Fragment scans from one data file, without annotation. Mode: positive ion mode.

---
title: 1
MZ: [186.9,189.0,191.0,197.2,201.5,207.8,228.5,234.2,240.3,241.2,263.3,329.5,421.0,421.6]
i: [0.50,0.50,0.50,0.50,0.50,0.75,0.50,0.50,0.50,0.50,0.50,0.75,0.75,1.00]

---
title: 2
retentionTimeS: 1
MZ: [193.2,202.3,212.5,213.3,217.3,228.3,228.9,234.6,240.1,255.5,256.0,275.1,275.3,309.3]
i: [1.00,0.67,0.67,1.00,0.67,0.67,1.00,0.67,0.67,1.00,0.67,1.00,1.00,1.00]

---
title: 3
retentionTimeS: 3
MZ: [188.6,195.3,197.0,197.2,199.0,199.2,201.0,202.1,212.4,217.1,228.4,246.2,289.8,414.4]
i: [1.00,0.67,0.67,0.67,0.67,0.67,0.67,0.67,0.67,0.67,0.67,1.00,1.00,1.00]

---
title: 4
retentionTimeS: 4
MZ: [186.2,187.2,188.9,192.8,202.2,213.1,228.6,257.3,263.4,268.7,272.3,280.2,285.8,370.8]
i: [0.50,1.00,0.75,0.50,0.50,0.50,1.00,0.50,0.50,0.50,0.75,0.50,0.75,0.75]

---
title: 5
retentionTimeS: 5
MZ: [195.5,197.1,213.0,225.1,256.3,263.6,297.5,307.2,309.4,319.0,323.3,326.5,334.4,419.2]
i: [0.75,0.75,1.00,0.75,0.75,0.75,0.75,0.75,0.75,0.75,0.75,1.00,0.75,1.00]

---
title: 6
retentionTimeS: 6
MZ: [213.3,228.0,230.3,231.0,231.5,234.1,239.2,255.2,257.3,272.2,280.2,280.9,288.7,420.2]
i: [1.00,0.67,0.67,0.67,0.67,0.67,0.67,0.67,0.67,0.67,0.67,0.67,1.00,1.00]

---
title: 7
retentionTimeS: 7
MZ: [189.2,197.2,199.4,203.4,213.3,214.4,219.3,227.0,228.2,258.6,299.2,338.7,373.4,413.2]
i: [0.75,0.50,0.50,0.50,0.75,0.75,0.75,0.75,0.75,0.75,0.75,0.75,0.75,1.00]

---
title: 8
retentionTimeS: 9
MZ: [189.4,190.0,197.3,206.2,208.9,211.2,229.2,240.0,240.2,241.6,253.4,363.1,394.2,419.4]
i: [0.67,0.67,0.67,0.67,0.67,0.67,0.67,0.67,0.67,0.67,0.67,1.00,1.00,1.00]

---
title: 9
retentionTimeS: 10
MZ: [186.8,188.4,193.1,210.7,212.4,213.2,219.0,225.3,230.3,257.2,259.5,269.4,272.9,348.0]
i: [0.67,0.67,0.67,0.67,0.67,0.67,1.00,0.67,0.67,0.67,0.67,0.67,1.00,1.00]

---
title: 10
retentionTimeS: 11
MZ: [190.9,193.4,194.2,195.4,199.2,201.0,202.5,208.5,211.2,215.4,219.5,228.0,243.8,263.4]
i: [0.50,1.00,0.50,0.50,1.00,0.75,0.50,0.50,1.00,0.50,0.50,0.75,0.75,0.75]

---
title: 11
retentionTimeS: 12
MZ: [188.0,193.0,194.1,197.4,200.9,204.0,211.2,227.9,244.1,269.4,271.9,296.9,327.0,391.4]
i: [0.40,0.40,0.40,0.80,0.40,0.60,0.40,0.60,0.60,0.80,0.60,1.00,0.60,0.80]

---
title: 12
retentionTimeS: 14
MZ: [196.8,203.5,228.0,229.3,251.1,259.1,268.9,280.5,291.3,292.4,301.1,313.4,327.4,426.1]
i: [0.67,1.00,1.00,0.67,1.00,1.00,0.67,0.67,1.00,0.67,1.00,0.67,1.00,0.67]

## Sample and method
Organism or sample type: Homo sapiens
Acquired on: ABI Sciex 5500 QTrap
Preparation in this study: Cells washed with PBS, extracted with ice-cold 80% methanol, centrifuged twice at 18,000 g. HILIC (ZIC-HILIC) on ABI Sciex 5500 QTrap, precursor ion scan of m/z 85 fragment.
Medium: RPMI-1640 with 10% dialyzed FBS
Method: HILIC, ZIC-HILIC, triple-quadrupole precursor ion scan m/z 85
Time: 24 h
Material: breast cancer cells
Dose: 50 nM
Treatment: TVB-2640
Strain: BT-474
Dataset: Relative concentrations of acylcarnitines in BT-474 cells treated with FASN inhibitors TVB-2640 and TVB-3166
